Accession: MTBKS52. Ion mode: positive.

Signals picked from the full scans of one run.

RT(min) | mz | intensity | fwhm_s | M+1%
0.07 | 163.103 | 9.1e0 | 4 | -
0.08 | 156.963 | 1.1e1 | 3 | -
0.12 | 145.929 | 2.8e1 | 4 | -
0.15 | 128.952 | 4.8e1 | 11 | -
0.15 | 143.958 | 2.2e1 | 5 | -
0.18 | 186.954 | 2.6e1 | 5 | -
0.19 | 117.938 | 2.1e1 | 6 | -
0.21 | 135.949 | 9.1e0 | 3 | -
0.23 | 112.953 | 1.0e1 | 4 | -
0.25 | 135.943 | 9.1e0 | 3 | -
0.27 | 114.971 | 1.6e1 | 4 | -
0.29 | 158.002 | 1.1e1 | 9 | -
0.30 | 143.954 | 2.4e1 | 6 | -
0.30 | 145.931 | 2.6e1 | 6 | -
0.30 | 117.929 | 1.8e1 | 8 | -
0.34 | 130.964 | 3.7e1 | 8 | -
0.35 | 163.940 | 1.0e1 | 4 | -
0.36 | 128.952 | 4.4e1 | 7 | -
0.36 | 281.047 | 1.0e1 | 4 | -
0.37 | 112.952 | 1.3e1 | 2 | -
0.41 | 241.895 | 8.2e0 | 3 | -
0.42 | 117.935 | 2.2e1 | 6 | -
0.43 | 143.955 | 2.5e1 | 17 | -
0.46 | 135.939 | 8.9e0 | 3 | -
0.47 | 113.963 | 4.5e1 | 16 | -
0.50 | 114.971 | 1.1e1 | 5 | -
0.51 | 145.929 | 2.4e1 | 4 | -
0.52 | 186.957 | 3.0e1 | 15 | -
0.53 | 117.935 | 1.7e1 | 9 | -
0.54 | 130.965 | 4.6e1 | 17 | -
0.54 | 128.949 | 4.5e1 | 12 | -
0.56 | 159.960 | 1.4e1 | 8 | -
0.56 | 112.954 | 1.0e1 | 8 | -
0.59 | 142.963 | 1.1e1 | 7 | -
0.60 | 128.953 | 3.3e1 | 6 | -
0.63 | 135.942 | 8.7e0 | 4 | -
0.69 | 111.594 | 9.1e0 | 4 | -
0.70 | 386.918 | 6.3e1 | 2 | -
0.70 | 611.880 | 6.2e1 | 3 | -
0.70 | 869.834 | 4.0e1 | 4 | -
0.70 | 112.964 | 3.8e1 | 5 | -
0.70 | 265.925 | 3.3e1 | 3 | -
0.70 | 558.848 | 2.7e1 | 4 | -
0.70 | 327.893 | 2.5e1 | 2 | -
0.70 | 336.916 | 2.3e1 | 3 | -
0.70 | 105.004 | 2.3e1 | 3 | -
0.70 | 983.777 | 1.7e1 | 3 | -
0.71 | 498.903 | 6.8e1 | 3 | -
0.71 | 499.891 | 5.3e1 | 3 | -
0.71 | 255.937 | 5.2e1 | 3 | -
0.71 | 557.852 | 4.4e1 | 3 | -
0.71 | 870.827 | 4.3e1 | 3 | -
0.71 | 110.675 | 3.8e1 | 2 | -
0.71 | 185.958 | 3.8e1 | 3 | -
0.71 | 757.833 | 3.6e1 | 3 | -
0.71 | 110.314 | 3.6e1 | 3 | -
0.71 | 442.871 | 3.4e1 | 3 | -
0.71 | 556.848 | 3.3e1 | 3 | -
0.71 | 866.824 | 2.7e1 | 3 | -
0.71 | 784.816 | 2.0e1 | 3 | -
0.71 | 110.262 | 1.9e1 | 2 | -
0.71 | 156.010 | 1.9e1 | 5 | -
0.71 | 110.542 | 1.6e1 | 2 | -
0.71 | 696.864 | 1.5e1 | 3 | -
0.71 | 105.962 | 1.5e1 | 3 | -
0.71 | 329.887 | 1.3e1 | 4 | -
0.72 | 231.922 | 5.8e1 | 3 | -
0.72 | 123.039 | 2.2e1 | 4 | -
0.72 | 117.945 | 1.3e1 | 5 | -
0.72 | 564.857 | 1.2e1 | 3 | -
0.73 | 310.890 | 1.2e1 | 3 | -
0.77 | 1182.443 | 6.2e1 | 2 | -
0.77 | 764.650 | 4.8e1 | 2 | -
0.78 | 1166.445 | 5.6e1 | 3 | -
0.79 | 1202.433 | 6.4e1 | 2 | -
0.79 | 1372.346 | 6.1e1 | 2 | -
0.79 | 1050.488 | 6.0e1 | 3 | -
0.79 | 1288.360 | 6.0e1 | 2 | -
0.79 | 936.541 | 5.3e1 | 3 | -
0.79 | 1039.488 | 5.0e1 | 2 | -
0.79 | 1207.407 | 4.1e1 | 2 | -
0.79 | 966.526 | 6.6e1 | 3 | -
0.82 | 133.059 | 5.7e1 | 3 | -
0.82 | 448.742 | 4.5e1 | 5 | -
0.83 | 131.054 | 4.1e1 | 4 | -
0.85 | 120.062 | 2.9e1 | 3 | -
0.85 | 134.048 | 4.4e1 | 4 | -
0.85 | 483.951 | 1.7e1 | 3 | -
0.85 | 169.058 | 1.1e1 | 3 | -
0.86 | 149.062 | 4.5e1 | 4 | -
0.86 | 223.973 | 1.2e1 | 3 | -
0.87 | 118.084 | 5.1e1 | 2 | -
0.87 | 203.050 | 3.8e1 | 5 | -
0.88 | 310.812 | 3.4e1 | 3 | -
0.90 | 197.005 | 4.2e1 | 2 | -
0.90 | 159.053 | 4.1e1 | 4 | -
0.92 | 161.090 | 6.0e1 | 4 | -
0.93 | 1579.436 | 3.2e1 | 3 | -
0.94 | 1209.368 | 6.3e1 | 2 | -
0.94 | 900.195 | 5.7e1 | 3 | -
0.94 | 867.769 | 3.9e1 | 3 | -
0.94 | 115.037 | 3.1e1 | 4 | -
0.95 | 109.026 | 6.3e1 | 3 | -
0.95 | 708.208 | 3.1e1 | 5 | 42
0.95 | 128.041 | 2.9e1 | 3 | -
0.95 | 189.037 | 2.3e1 | 4 | -
0.95 | 133.055 | 2.3e1 | 3 | -
0.95 | 104.066 | 1.3e1 | 3 | -
0.96 | 558.076 | 6.7e1 | 3 | -
0.96 | 271.077 | 5.7e1 | 3 | -
0.96 | 525.653 | 3.9e1 | 4 | -
0.96 | 432.171 | 3.1e1 | 3 | -
0.96 | 1067.292 | 3.0e1 | 4 | -
0.96 | 134.042 | 4.6e1 | 6 | -
0.96 | 697.212 | 4.5e1 | 3 | -
0.96 | 1080.264 | 4.4e1 | 3 | -
0.96 | 354.097 | 4.4e1 | 4 | -
0.96 | 414.038 | 4.1e1 | 3 | -
0.96 | 448.159 | 3.9e1 | 4 | -
0.96 | 1422.385 | 2.6e1 | 3 | -
0.96 | 664.115 | 2.4e1 | 2 | -
0.97 | 837.119 | 6.4e1 | 6 | -
0.97 | 839.124 | 3.4e1 | 5 | -
0.97 | 477.153 | 1.9e1 | 5 | -
0.98 | 106.046 | 1.9e1 | 2 | -
0.99 | 859.116 | 5.6e1 | 4 | -
1.00 | 261.032 | 3.0e1 | 3 | -
1.01 | 157.010 | 1.9e1 | 3 | -
1.01 | 110.006 | 9.1e0 | 4 | -
1.01 | 149.059 | 8.7e0 | 4 | -
1.02 | 460.198 | 5.5e1 | 4 | -
1.02 | 219.022 | 1.8e1 | 8 | -
1.03 | 277.970 | 2.4e1 | 4 | -
1.05 | 495.014 | 3.8e1 | 5 | -
1.05 | 113.962 | 1.7e1 | 5 | -
1.05 | 363.009 | 1.7e1 | 5 | -
1.06 | 247.041 | 2.8e1 | 6 | -
1.06 | 306.007 | 1.6e1 | 4 | -
1.06 | 105.111 | 8.1e0 | 6 | -
1.07 | 543.124 | 1.8e1 | 5 | -
1.07 | 229.975 | 1.3e1 | 6 | -
1.07 | 533.044 | 1.3e1 | 6 | -
1.07 | 177.951 | 1.1e1 | 7 | -
1.07 | 361.989 | 1.6e1 | 4 | -
1.07 | 210.935 | 1.0e1 | 3 | -
1.09 | 141.014 | 1.5e1 | 5 | -
1.10 | 102.052 | 9.1e0 | 4 | -
1.11 | 277.964 | 5.8e1 | 5 | -
1.11 | 393.984 | 1.4e1 | 3 | -
1.11 | 145.047 | 1.4e1 | 3 | -
1.12 | 102.052 | 9.1e0 | 4 | -
1.12 | 205.950 | 2.2e1 | 9 | -
1.13 | 361.981 | 2.9e1 | 3 | -
1.13 | 286.918 | 1.3e1 | 7 | -
1.14 | 139.037 | 3.6e1 | 3 | -
1.14 | 362.991 | 2.9e1 | 4 | -
1.15 | 147.074 | 2.5e1 | 6 | -
1.16 | 383.074 | 3.4e1 | 4 | -
1.17 | 325.043 | 3.3e1 | 3 | -
1.18 | 143.031 | 1.2e1 | 4 | -
1.18 | 130.049 | 3.3e1 | 4 | -
1.18 | 229.947 | 2.4e1 | 4 | -
1.18 | 141.010 | 2.0e1 | 5 | -
1.19 | 148.059 | 3.2e1 | 4 | -
1.19 | 158.961 | 2.6e1 | 5 | -
1.20 | 141.015 | 2.7e1 | 3 | -
1.20 | 305.998 | 1.2e1 | 4 | -
1.22 | 127.035 | 1.4e1 | 5 | -
1.23 | 263.018 | 3.0e1 | 5 | -
1.23 | 138.051 | 1.3e1 | 5 | -
1.23 | 186.957 | 8.5e0 | 4 | -
1.25 | 114.964 | 1.3e1 | 3 | -
1.26 | 143.957 | 1.3e1 | 3 | -
1.28 | 128.953 | 3.3e1 | 6 | -
1.28 | 383.074 | 2.5e1 | 4 | -
1.30 | 136.060 | 4.3e1 | 3 | -
1.30 | 127.039 | 1.7e1 | 6 | -
1.30 | 130.087 | 1.6e1 | 4 | -
1.31 | 146.091 | 6.5e1 | 2 | -
1.31 | 115.035 | 1.4e1 | 7 | -
1.32 | 364.061 | 5.5e1 | 5 | -
1.32 | 124.031 | 1.1e1 | 6 | -
1.34 | 158.959 | 3.3e1 | 7 | -
1.36 | 113.963 | 2.8e1 | 28 | -
1.36 | 127.034 | 1.3e1 | 4 | -
1.37 | 114.971 | 9.3e0 | 7 | -
1.38 | 125.019 | 2.6e1 | 2 | -
1.38 | 113.019 | 2.2e1 | 3 | -
1.40 | 117.933 | 1.5e1 | 5 | -
1.40 | 263.007 | 1.1e1 | 4 | -
1.41 | 104.109 | 1.9e1 | 7 | -
1.42 | 465.964 | 2.4e1 | 7 | -
1.42 | 191.019 | 2.3e1 | 4 | -
1.42 | 435.959 | 2.0e1 | 3 | -
1.43 | 401.949 | 1.2e1 | 5 | -
1.44 | 431.963 | 1.8e1 | 6 | -
1.44 | 308.085 | 1.5e1 | 5 | -
1.45 | 148.064 | 1.5e1 | 2 | -
1.46 | 158.959 | 3.0e1 | 5 | -
1.48 | 143.033 | 5.8e1 | 2 | -
1.48 | 228.046 | 5.7e1 | 3 | -
1.48 | 464.980 | 2.4e1 | 4 | -
1.48 | 643.160 | 1.9e1 | 3 | -
1.49 | 222.062 | 6.5e1 | 4 | -
1.49 | 673.156 | 4.3e1 | 3 | -
1.49 | 175.021 | 3.0e1 | 4 | -
1.49 | 123.006 | 2.7e1 | 4 | -
1.49 | 322.579 | 2.5e1 | 6 | -
1.49 | 104.102 | 1.6e1 | 6 | -
1.50 | 449.971 | 6.5e1 | 4 | -
1.50 | 147.028 | 3.3e1 | 2 | -
1.50 | 263.954 | 2.5e1 | 2 | -
1.50 | 187.108 | 2.0e1 | 4 | -
1.51 | 111.006 | 5.9e1 | 4 | -
1.51 | 175.025 | 2.9e1 | 4 | -
1.51 | 323.069 | 1.7e1 | 4 | -
1.51 | 143.952 | 1.3e1 | 9 | -
1.51 | 229.153 | 5.1e1 | 5 | -
1.52 | 287.969 | 2.9e1 | 5 | -
1.53 | 291.957 | 1.8e1 | 5 | -
1.54 | 201.949 | 2.4e1 | 4 | -
1.54 | 346.121 | 2.1e1 | 4 | -
1.55 | 188.092 | 2.0e1 | 4 | -
1.55 | 186.949 | 1.3e1 | 2 | -
1.56 | 117.931 | 9.1e0 | 2 | -
1.56 | 113.960 | 2.5e1 | 5 | -
1.58 | 145.950 | 1.6e1 | 2 | -
1.59 | 229.968 | 1.9e1 | 3 | -
1.61 | 170.075 | 2.0e1 | 6 | -
1.61 | 145.934 | 1.3e1 | 4 | -
1.63 | 138.997 | 1.4e1 | 6 | -
1.65 | 166.052 | 2.3e1 | 2 | -
1.65 | 211.968 | 1.3e1 | 4 | -
1.68 | 158.960 | 5.8e1 | 20 | -
1.68 | 166.058 | 3.1e1 | 6 | -
1.68 | 182.083 | 1.6e1 | 5 | -
1.72 | 101.025 | 1.1e1 | 3 | -
1.74 | 127.038 | 1.1e1 | 2 | -
1.77 | 141.958 | 6.5e1 | 22 | 11
1.77 | 514.109 | 2.8e1 | 4 | -
1.80 | 117.934 | 1.3e1 | 6 | -
1.81 | 290.566 | 9.1e0 | 4 | -
1.82 | 643.165 | 6.0e1 | 6 | -
1.82 | 130.049 | 5.2e1 | 4 | -
1.82 | 145.929 | 1.6e1 | 5 | -
1.83 | 514.127 | 3.1e1 | 6 | -
1.83 | 539.138 | 8.1e0 | 6 | -
1.85 | 297.108 | 1.2e1 | 4 | -
1.86 | 229.153 | 4.8e1 | 5 | -
1.87 | 186.955 | 1.7e1 | 4 | -
1.88 | 119.050 | 2.2e1 | 4 | -
1.88 | 667.077 | 2.1e1 | 4 | -
1.89 | 147.043 | 6.7e1 | 4 | -
1.89 | 229.147 | 3.7e1 | 6 | -
1.89 | 275.557 | 3.7e1 | 3 | -
1.89 | 245.059 | 2.3e1 | 3 | -
1.89 | 123.041 | 5.6e1 | 5 | -
1.90 | 241.152 | 3.7e1 | 13 | -
1.90 | 213.978 | 3.1e1 | 3 | -
1.90 | 199.944 | 1.4e1 | 3 | -
1.91 | 217.952 | 2.9e1 | 3 | -
1.92 | 115.959 | 1.0e1 | 5 | -
1.94 | 114.970 | 1.8e1 | 3 | -
1.94 | 169.016 | 3.9e1 | 3 | -
1.95 | 145.931 | 1.5e1 | 7 | -
2.01 | 112.955 | 1.8e1 | 3 | -
2.01 | 649.205 | 1.4e1 | 3 | -
2.01 | 322.087 | 1.3e1 | 4 | -
2.01 | 117.935 | 1.0e1 | 4 | -
2.02 | 157.999 | 1.2e1 | 4 | -
2.05 | 152.055 | 5.4e1 | 3 | -
2.05 | 133.104 | 4.5e1 | 3 | -
2.09 | 159.959 | 9.1e0 | 3 | -
2.10 | 307.083 | 2.1e1 | 4 | -
2.12 | 128.950 | 4.3e1 | 20 | -
2.15 | 114.966 | 1.5e1 | 6 | -
2.16 | 157.997 | 1.5e1 | 5 | -
2.16 | 333.178 | 9.0e0 | 3 | -
2.17 | 422.100 | 1.5e1 | 3 | -
2.17 | 478.110 | 1.2e1 | 4 | -
2.21 | 130.966 | 5.4e1 | 31 | -
2.25 | 150.052 | 1.4e1 | 3 | -
2.26 | 186.956 | 2.5e1 | 11 | -
2.26 | 111.021 | 1.4e1 | 7 | -
2.26 | 112.968 | 1.2e1 | 3 | -
2.26 | 114.966 | 1.1e1 | 3 | -
2.27 | 275.104 | 1.4e1 | 5 | -
2.29 | 128.948 | 3.8e1 | 5 | -
2.29 | 117.932 | 1.3e1 | 8 | -
2.30 | 181.072 | 1.3e1 | 3 | -
2.31 | 130.044 | 9.8e0 | 4 | -
2.32 | 538.118 | 3.3e1 | 3 | -
2.38 | 117.927 | 1.3e1 | 4 | -
2.40 | 130.049 | 8.7e0 | 8 | -
2.41 | 111.019 | 1.8e1 | 5 | -
2.41 | 243.048 | 1.3e1 | 4 | -
2.43 | 314.170 | 1.0e1 | 2 | -
2.44 | 117.934 | 1.3e1 | 6 | -
2.45 | 182.968 | 1.0e1 | 5 | -
2.47 | 112.963 | 1.2e1 | 3 | -
2.48 | 130.963 | 4.2e1 | 4 | -
2.48 | 145.926 | 1.7e1 | 4 | -
2.49 | 128.947 | 4.2e1 | 3 | -
2.49 | 143.955 | 1.1e1 | 5 | -
2.51 | 111.019 | 1.5e1 | 3 | -
2.52 | 113.965 | 4.8e1 | 9 | -
2.55 | 186.956 | 2.5e1 | 5 | -
2.55 | 149.057 | 1.8e1 | 4 | -
2.55 | 452.168 | 1.4e1 | 5 | -
2.58 | 112.015 | 9.1e0 | 7 | -
2.59 | 137.057 | 5.3e1 | 3 | 17
2.59 | 186.948 | 2.3e1 | 4 | -
2.59 | 100.512 | 1.0e1 | 5 | -
2.60 | 130.966 | 4.0e1 | 8 | -
2.61 | 434.154 | 4.7e1 | 5 | -
2.62 | 158.001 | 1.6e1 | 5 | -
2.63 | 130.963 | 3.2e1 | 3 | -
2.63 | 112.960 | 1.6e1 | 5 | -
2.63 | 114.969 | 1.4e1 | 6 | -
2.66 | 113.961 | 5.2e1 | 14 | -
2.66 | 128.951 | 4.7e1 | 12 | -
2.67 | 355.097 | 1.4e1 | 3 | -
2.70 | 325.091 | 1.3e1 | 2 | -
2.71 | 186.957 | 3.0e1 | 6 | -
2.71 | 114.971 | 1.2e1 | 4 | -
2.72 | 112.957 | 1.2e1 | 5 | -
2.73 | 145.928 | 1.7e1 | 14 | -
2.75 | 141.959 | 4.4e1 | 14 | -
2.75 | 111.980 | 1.8e1 | 10 | -
2.76 | 113.964 | 5.8e1 | 10 | -
2.76 | 130.965 | 4.9e1 | 39 | -
2.77 | 404.152 | 6.8e1 | 4 | -
2.77 | 141.955 | 3.6e1 | 3 | -
2.78 | 406.142 | 1.0e1 | 3 | -
2.79 | 308.092 | 5.4e1 | 5 | -
2.80 | 100.507 | 1.0e1 | 9 | -
2.80 | 169.978 | 1.0e1 | 5 | -
2.81 | 113.960 | 4.8e1 | 4 | -
2.82 | 157.998 | 1.5e1 | 6 | -
2.84 | 114.969 | 1.5e1 | 5 | -
2.89 | 139.026 | 9.5e0 | 6 | -
2.89 | 110.017 | 9.1e0 | 5 | -
2.91 | 186.957 | 2.9e1 | 7 | -
2.92 | 231.168 | 1.5e1 | 4 | -
2.93 | 115.965 | 1.2e1 | 6 | -
2.96 | 141.955 | 3.0e1 | 5 | -
2.99 | 182.967 | 9.1e0 | 5 | -
3.01 | 229.151 | 1.0e1 | 4 | -
3.03 | 111.018 | 2.0e1 | 12 | -
3.04 | 136.063 | 1.6e1 | 3 | -
3.06 | 157.999 | 1.7e1 | 7 | -
3.10 | 126.953 | 8.1e0 | 4 | -
3.10 | 157.083 | 1.5e1 | 4 | -
3.10 | 115.963 | 1.4e1 | 8 | -
3.12 | 111.980 | 1.4e1 | 6 | -
3.13 | 234.012 | 9.1e0 | 4 | -
3.14 | 141.959 | 3.4e1 | 19 | -
3.15 | 117.930 | 9.1e0 | 6 | -
3.16 | 110.016 | 9.1e0 | 7 | -
3.20 | 159.964 | 9.3e0 | 5 | -
3.20 | 192.067 | 1.9e1 | 3 | -
3.22 | 186.957 | 3.6e1 | 30 | -
3.22 | 111.016 | 2.4e1 | 12 | -
3.23 | 111.021 | 1.7e1 | 6 | -
3.23 | 420.132 | 1.4e1 | 5 | -
3.23 | 140.046 | 1.1e1 | 3 | -
3.23 | 100.506 | 1.0e1 | 7 | -
3.25 | 307.171 | 4.4e1 | 4 | -
3.25 | 743.194 | 1.5e1 | 3 | -
3.25 | 139.028 | 1.3e1 | 3 | -
3.25 | 169.976 | 1.1e1 | 5 | -
3.25 | 165.059 | 9.1e0 | 4 | -
3.26 | 128.951 | 4.8e1 | 38 | -
3.29 | 114.971 | 1.5e1 | 6 | -
3.29 | 743.220 | 1.0e1 | 5 | -
3.31 | 338.085 | 1.5e1 | 3 | -
3.31 | 158.000 | 1.5e1 | 10 | -
3.35 | 145.928 | 1.9e1 | 4 | -
3.36 | 100.506 | 1.1e1 | 6 | -
3.37 | 111.020 | 2.8e1 | 4 | -
3.37 | 110.014 | 1.0e1 | 10 | -
3.38 | 130.963 | 3.9e1 | 3 | -
3.38 | 114.083 | 9.1e0 | 4 | -
3.39 | 112.958 | 1.0e1 | 5 | -
3.39 | 142.974 | 9.6e0 | 4 | -
3.39 | 159.965 | 9.1e0 | 7 | -
3.42 | 145.933 | 1.7e1 | 3 | -
3.43 | 117.937 | 1.1e1 | 4 | -
3.43 | 115.967 | 9.7e0 | 4 | -
3.43 | 169.976 | 8.1e0 | 8 | -
3.45 | 112.018 | 1.0e1 | 6 | -
3.46 | 597.143 | 1.0e1 | 5 | -
3.49 | 145.931 | 1.6e1 | 7 | -
3.50 | 157.999 | 1.9e1 | 3 | -
3.53 | 141.956 | 4.2e1 | 14 | -
3.53 | 130.966 | 5.0e1 | 16 | -
3.53 | 115.966 | 1.5e1 | 7 | -
3.54 | 114.966 | 1.1e1 | 4 | -
3.55 | 163.097 | 1.3e1 | 3 | -
3.56 | 117.088 | 2.8e1 | 2 | -
